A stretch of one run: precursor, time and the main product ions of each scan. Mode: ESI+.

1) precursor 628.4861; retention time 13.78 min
strong (>30%): 560.5002 561.5018 150.1271
medium (5-30%): 151.1308 226.9496 562.5086 345.2057 173.0778 369.9117 626.4257 625.6307 336.9359 361.2057 169.0834 270.9796 156.9819 144.0896 586.5065 626.6249 489.8821 176.9812 341.2310 563.4644 317.1822 286.9534 586.9596 626.5732 135.0041

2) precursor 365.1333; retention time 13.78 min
strong (>30%): 365.1369 226.9529
medium (5-30%): 158.9625 262.2481 338.1462 357.3015 296.9936 322.9654 363.2506 327.2238 299.9419 353.1790 241.0960

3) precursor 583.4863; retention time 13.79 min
strong (>30%): 583.4890
medium (5-30%): 226.9548 150.1311 363.1828 581.6169 536.5719 305.2143 522.3837 270.9816 271.2123 497.3547 309.9857 581.4833 200.2015 315.0096 421.2354 393.2069 537.5761 337.1150 447.9222 258.2861 254.2845 519.3859 379.9229 538.5087 546.4164 506.4950 243.9629

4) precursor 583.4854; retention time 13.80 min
strong (>30%): 583.4911
medium (5-30%): 536.5731 264.2676 333.2674 137.1073 580.5646 303.1976 286.1820 545.3750 447.7029 311.9371 150.1204 581.4841 581.8936 184.8861 581.4329 107.9661 308.1909 310.2172 508.4320 158.9606 233.1558 135.1082 448.9460 239.1193 296.0975 465.3535 581.2745

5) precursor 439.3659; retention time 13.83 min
strong (>30%): 439.3719
medium (5-30%): 437.3505 437.2389 216.9288 213.1640 135.0062 270.9796 187.1413 95.0843 372.4308 149.0213 287.2367 420.3617 314.3424 121.0629 304.9709 200.1396 263.2385 192.1406 419.3341
weak (<5%): 421.3498 121.0979 184.9781 372.8342

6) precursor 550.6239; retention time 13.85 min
strong (>30%): 550.6273
medium (5-30%): 298.3539 548.5371 547.4074 299.3629 508.5544 483.0080 404.2823 254.2748 314.3246 494.5690 547.5192 135.0024 292.3080 264.2619 288.2290 481.3691 445.2676 507.3326 531.5296 548.4463 168.8921 282.3197 366.3755 210.1902 270.2755 380.2603
weak (<5%): 495.5673

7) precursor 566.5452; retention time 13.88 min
strong (>30%): 264.2688 548.5383 549.5426 226.9515 282.2786
medium (5-30%): 158.9646 362.9282 564.5206 252.2707 564.6088 550.5444 520.5748 210.8891 292.3008 530.5223 362.0193 328.2398 283.2791 284.2883 348.2221 266.2890 452.3849 430.9140 530.4843 432.3195 111.1217 251.2595 265.2691

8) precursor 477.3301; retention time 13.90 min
strong (>30%): 256.2639 135.0046 477.3274 270.9803 228.2362 475.3488 212.2352 474.3419 243.1274 216.9238 324.9023 226.9616 449.3466 223.1192 463.3377 158.9605
medium (5-30%): 461.2751 475.4103 200.9598 275.0837 437.3410 243.2857 271.9864 412.8469 435.3159 412.0991 426.3361 461.4162

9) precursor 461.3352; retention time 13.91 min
strong (>30%): 461.3388
medium (5-30%): 459.3209 459.4850 120.9882 444.3856 443.7984 458.3227 226.9522 390.9915 430.1903 150.1212 191.0658 443.3332 293.1385 227.1021 432.4181 192.9438 362.2118 394.8931 243.9469 445.3553 279.1349 200.9501 446.3470 280.1424 416.0590 419.2885 425.3743

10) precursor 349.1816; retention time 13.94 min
strong (>30%): 349.1806
medium (5-30%): 326.0867 346.3079 336.1249 239.9166
weak (<5%): 301.1421 328.9356 333.2014 347.1684

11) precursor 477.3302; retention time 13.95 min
strong (>30%): 477.3348 256.2670 474.4583 475.4555 270.9776 475.4168 134.9996 309.3478 410.8994 228.2359 210.2217 272.9846 475.3428 102.0883 411.0890 475.7698
medium (5-30%): 150.1285 386.3421 271.9859 439.1236 214.2226 137.0022 226.9527 475.8175 354.3839 307.1256 284.2958 430.2441

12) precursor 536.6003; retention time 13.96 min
strong (>30%): 536.5956
medium (5-30%): 284.2959 264.2693 265.9644 534.6013 461.3691 534.5567 282.2789 270.9796 533.4153 270.3216 129.9896 260.9413 520.5059 534.3693 255.1325 216.9223 315.0026 438.4655 271.9830 254.2813 472.3992 492.5533 316.1127 134.9971 402.9670 469.3266 499.3851

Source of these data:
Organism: Fusobacterium nucleatum
Acquired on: maXis
Preparation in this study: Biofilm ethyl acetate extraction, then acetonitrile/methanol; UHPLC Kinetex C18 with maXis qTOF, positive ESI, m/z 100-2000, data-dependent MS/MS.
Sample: material: biofilm extract
Dataset: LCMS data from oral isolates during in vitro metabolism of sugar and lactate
